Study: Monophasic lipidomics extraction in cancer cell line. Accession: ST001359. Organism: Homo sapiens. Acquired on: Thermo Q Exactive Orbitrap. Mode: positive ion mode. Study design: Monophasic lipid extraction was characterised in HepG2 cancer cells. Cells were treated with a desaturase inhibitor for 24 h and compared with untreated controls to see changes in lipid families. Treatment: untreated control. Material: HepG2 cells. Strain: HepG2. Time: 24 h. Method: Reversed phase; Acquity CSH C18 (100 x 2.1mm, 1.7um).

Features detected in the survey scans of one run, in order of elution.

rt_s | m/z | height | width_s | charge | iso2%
127 | 502.317 | 2.7e6 | 9 | 1 | 6
127 | 572.395 | 1.8e6 | 9 | 1 | 8
127 | 512.416 | 6.8e5 | 10 | 1 | -
127 | 529.328 | 4.3e5 | 9 | 1 | -
128 | 480.345 | 1.4e6 | 8 | 1 | 4
129 | 502.292 | 6.0e5 | 8 | 1 | -
129 | 601.336 | 3.4e5 | 8 | 1 | -
129 | 414.358 | 2.2e5 | 14 | 1 | -
130 | 510.356 | 8.4e5 | 9 | 1 | 7
131 | 468.390 | 7.1e5 | 9 | 1 | -
131 | 583.325 | 3.9e5 | 8 | 1 | -
131 | 394.353 | 3.0e5 | 31 | - | -
131 | 579.390 | 2.4e5 | 9 | 1 | -
131 | 438.380 | 5.2e5 | 254 | 1 | -
131 | 690.459 | 2.1e5 | 10 | 1 | -
133 | 424.364 | 6.0e5 | 10 | 1 | -
133 | 291.907 | 2.4e5 | 181 | - | -
134 | 512.781 | 4.8e5 | 235 | - | -
134 | 336.326 | 2.3e5 | 10 | 1 | -
135 | 610.759 | 3.5e5 | 247 | - | -
135 | 380.338 | 2.2e5 | 10 | 1 | -
135 | 526.315 | 5.9e5 | 9 | 1 | 6
136 | 332.934 | 5.0e5 | 178 | - | -
136 | 548.372 | 3.1e5 | 12 | 1 | -
138 | 506.362 | 2.4e5 | 15 | 1 | -
139 | 588.778 | 2.6e5 | 243 | - | -
139 | 490.800 | 4.5e5 | 222 | - | -
139 | 352.322 | 6.0e5 | 10 | 1 | -
139 | 529.358 | 5.0e5 | 9 | 1 | -
140 | 828.694 | 2.4e5 | 300 | - | -
143 | 493.378 | 4.1e5 | 7 | 1 | -
144 | 392.822 | 3.9e5 | 196 | - | -
146 | 370.840 | 2.2e5 | 190 | - | -
150 | 708.735 | 2.5e5 | 295 | - | -
151 | 468.819 | 2.0e5 | 192 | - | -
153 | 1049.078 | 2.4e5 | 80 | - | -
153 | 309.327 | 2.2e5 | 8 | - | -
154 | 751.440 | 2.7e5 | 9 | 1 | -
154 | 433.332 | 2.3e5 | 8 | - | -
155 | 746.486 | 1.5e6 | 9 | 1 | -
155 | 767.414 | 2.6e5 | 9 | 1 | 16
155 | 524.372 | 5.8e5 | 8 | 1 | -
157 | 411.867 | 3.7e5 | 183 | - | -
164 | 482.325 | 4.2e5 | 7 | 1 | -
165 | 695.393 | 4.1e5 | 9 | 1 | 15
166 | 679.419 | 2.1e5 | 9 | 1 | -
166 | 428.374 | 2.1e6 | 8 | 1 | 4
166 | 674.464 | 2.1e6 | 9 | 1 | 11
166 | 436.356 | 8.6e5 | 8 | 1 | -
169 | 408.294 | 8.0e5 | 8 | 1 | 5
172 | 326.306 | 3.1e5 | 8 | 1 | -
175 | 454.390 | 2.4e5 | 7 | 1 | -
175 | 383.331 | 4.6e5 | 8 | 1 | -
175 | 269.227 | 3.0e5 | 6 | 1 | -
177 | 550.388 | 1.3e6 | 7 | 1 | 6
177 | 504.307 | 7.6e5 | 7 | 1 | 5
178 | 430.390 | 4.3e5 | 7 | 1 | -
180 | 672.527 | 2.3e5 | 9 | - | -
181 | 411.290 | 5.9e5 | 7 | 1 | -
183 | 628.500 | 2.9e5 | 9 | 1 | -
184 | 354.337 | 2.5e5 | 8 | 1 | -
185 | 508.341 | 3.8e5 | 7 | 1 | -
186 | 584.474 | 3.8e5 | 9 | - | -
188 | 540.448 | 4.4e5 | 9 | 1 | -
191 | 508.377 | 1.6e6 | 7 | 1 | 5
191 | 496.422 | 4.7e5 | 10 | 1 | -
192 | 585.272 | 4.8e5 | 7 | 1 | 8
194 | 554.177 | 6.3e5 | 7 | 1 | 33
195 | 452.396 | 3.8e5 | 11 | 1 | -
199 | 372.348 | 4.6e5 | 7 | 1 | -
200 | 316.962 | 2.8e5 | 286 | - | -
205 | 473.432 | 3.9e5 | 6 | - | -
206 | 686.750 | 2.3e5 | 282 | - | -
214 | 372.348 | 3.2e5 | 7 | 1 | -
216 | 415.321 | 4.2e6 | 7 | 1 | 5
216 | 397.311 | 6.4e5 | 7 | 1 | -
220 | 473.432 | 4.4e5 | 6 | 1 | -
220 | 244.191 | 3.0e5 | 6 | 1 | -
225 | 648.799 | 2.2e5 | 180 | - | -
229 | 275.935 | 2.7e5 | 290 | - | -
232 | 328.322 | 2.3e5 | 6 | 1 | -
233 | 474.314 | 1.3e6 | 6 | 1 | 4
234 | 561.419 | 1.5e6 | 6 | 1 | 7
234 | 575.435 | 1.0e6 | 6 | 1 | 8
235 | 373.912 | 1.1e6 | 291 | - | -
237 | 399.326 | 2.7e6 | 6 | 1 | 4
237 | 440.353 | 2.5e5 | 6 | 1 | -
238 | 395.894 | 5.6e5 | 278 | - | -
239 | 552.404 | 3.0e5 | 6 | 1 | -
243 | 655.545 | 1.3e6 | 6 | 1 | 10
243 | 669.561 | 8.2e5 | 6 | 1 | 10
243 | 511.284 | 3.1e5 | 6 | 1 | -
243 | 367.336 | 2.8e6 | 6 | 1 | -
243 | 641.530 | 6.9e5 | 6 | 1 | 9
243 | 683.576 | 2.9e5 | 6 | 1 | -
243 | 552.311 | 2.0e5 | 6 | 1 | -
244 | 369.352 | 1.9e6 | 6 | 1 | 5
244 | 631.243 | 3.0e5 | 6 | 1 | -
244 | 578.419 | 2.2e5 | 6 | 1 | -
246 | 575.479 | 5.8e5 | 8 | 1 | 9
251 | 430.862 | 8.5e5 | 260 | - | -
251 | 550.822 | 3.8e5 | 234 | - | -
255 | 950.601 | 2.9e5 | 5 | 1 | 21
255 | 310.311 | 2.6e5 | 7 | 1 | -
258 | 584.443 | 2.6e5 | 10 | - | -
259 | 297.917 | 2.3e5 | 286 | - | -
261 | 628.196 | 1.2e6 | 5 | 1 | 39
263 | 536.409 | 6.4e5 | 6 | 1 | -
267 | 878.579 | 1.2e6 | 5 | 1 | 18
271 | 538.424 | 3.0e5 | 5 | 1 | -
271 | 385.347 | 8.1e5 | 5 | 1 | 4
271 | 383.331 | 3.2e5 | 7 | 1 | -
272 | 365.321 | 2.5e5 | 4 | 1 | 45
275 | 401.342 | 4.2e5 | 5 | 1 | -
277 | 494.361 | 7.0e5 | 5 | 1 | -
277 | 355.289 | 2.7e5 | 379 | 1 | -
278 | 834.706 | 2.7e5 | 200 | - | -
278 | 926.668 | 2.5e5 | 276 | - | -
278 | 1022.659 | 2.4e5 | 4 | 1 | -
278 | 966.630 | 2.1e5 | 7 | 1 | -
279 | 354.867 | 6.0e5 | 264 | - | -
279 | 745.144 | 2.1e5 | 4 | 1 | -
279 | 429.240 | 4.4e6 | 4 | 1 | 7
279 | 436.342 | 3.6e6 | 5 | 1 | 6
279 | 450.358 | 2.4e6 | 5 | 1 | 5
279 | 435.322 | 2.1e6 | 5 | 1 | 4
279 | 464.374 | 1.6e6 | 5 | 1 | 5
279 | 354.285 | 1.4e6 | 383 | - | -
279 | 422.326 | 1.3e6 | 5 | 1 | 5
279 | 454.293 | 1.3e6 | 4 | 1 | 7
279 | 504.343 | 8.5e5 | 5 | 1 | -
279 | 691.418 | 8.2e5 | 6 | 1 | -
279 | 723.162 | 2.1e5 | 4 | 1 | -
280 | 798.588 | 6.2e5 | 4 | 1 | 19
280 | 819.517 | 3.5e5 | 4 | 1 | 26
280 | 572.804 | 8.5e5 | 258 | - | -
280 | 768.758 | 2.8e5 | 95 | - | -
280 | 332.885 | 3.2e5 | 277 | - | -
280 | 806.709 | 2.6e5 | 277 | - | -
282 | 910.699 | 3.3e5 | 199 | - | -
282 | 692.763 | 5.5e5 | 239 | - | -
282 | 1024.643 | 2.7e5 | 231 | - | -
282 | 904.684 | 2.6e5 | 244 | - | -
282 | 1002.660 | 2.3e5 | 231 | - | -
283 | 335.992 | 3.5e5 | 270 | - | -
284 | 1038.653 | 7.8e5 | 7 | 1 | 23
285 | 784.723 | 2.2e5 | 247 | - | -
289 | 448.392 | 4.1e6 | 5 | 1 | 6
289 | 584.443 | 1.0e6 | 8 | 1 | 10
289 | 812.723 | 4.0e5 | 240 | - | -
289 | 490.426 | 3.5e5 | 5 | 1 | -
289 | 535.497 | 2.6e5 | 6 | 1 | -
289 | 430.381 | 3.5e6 | 5 | 1 | 6
289 | 429.373 | 6.3e5 | 6 | - | -
290 | 452.845 | 1.3e6 | 263 | - | -
291 | 670.781 | 7.0e5 | 235 | - | -
291 | 888.717 | 2.6e5 | 197 | - | -
292 | 1022.659 | 4.3e5 | 7 | 1 | -
292 | 950.636 | 3.8e5 | 5 | 1 | 25
292 | 426.395 | 2.2e5 | 168 | - | -
296 | 368.426 | 5.0e5 | 5 | 1 | -
298 | 966.632 | 8.1e5 | 4 | 1 | 22
299 | 594.786 | 6.8e5 | 250 | - | -
299 | 714.746 | 3.7e5 | 250 | - | -
301 | 790.740 | 4.4e5 | 232 | - | -
303 | 560.424 | 2.9e5 | 6 | 1 | -
305 | 748.549 | 3.4e5 | 5 | 1 | 16
309 | 950.637 | 7.3e5 | 7 | 1 | 22
311 | 387.363 | 4.5e5 | 4 | 1 | -
311 | 606.451 | 2.7e5 | 5 | 1 | -
313 | 932.682 | 2.4e5 | 199 | - | -
319 | 367.336 | 7.9e5 | 5 | 1 | -
320 | 1141.686 | 3.6e5 | 4 | 1 | 22
322 | 1092.700 | 2.3e5 | 4 | 1 | 27
322 | 702.215 | 1.5e6 | 4 | 1 | 49
324 | 647.513 | 3.3e6 | 4 | 1 | 9
324 | 675.677 | 1.1e6 | 4 | 1 | 12
324 | 1072.673 | 2.3e5 | 4 | 1 | 25
325 | 546.408 | 2.1e5 | 102 | - | -
326 | 884.545 | 2.4e6 | 4 | 1 | 18
326 | 385.274 | 4.7e5 | 4 | 1 | -
326 | 911.482 | 2.5e5 | 4 | 1 | 18
326 | 867.518 | 2.1e5 | 4 | 1 | -
326 | 889.500 | 1.5e6 | 4 | 1 | 17
326 | 414.925 | 3.1e5 | 218 | - | -
329 | 1034.654 | 3.3e5 | 3 | 1 | -
331 | 280.162 | 2.5e6 | 340 | - | -
331 | 1011.618 | 2.0e6 | 4 | 1 | 23
331 | 1027.591 | 1.0e6 | 4 | 1 | 30
331 | 1076.740 | 7.9e5 | 4 | 1 | 26
331 | 1090.756 | 4.6e5 | 4 | 1 | 26
332 | 810.529 | 9.7e5 | 4 | 1 | 14
332 | 815.484 | 6.8e5 | 4 | 1 | 13
332 | 506.421 | 3.6e5 | 42 | 1 | -
333 | 564.440 | 3.4e5 | 5 | 1 | -
333 | 420.320 | 2.9e5 | 30 | - | -
334 | 1004.647 | 4.6e5 | 7 | 1 | -
335 | 673.529 | 3.0e6 | 5 | 1 | 9
335 | 650.477 | 9.7e5 | 5 | 1 | 10
335 | 1020.682 | 2.2e5 | 3 | 1 | -
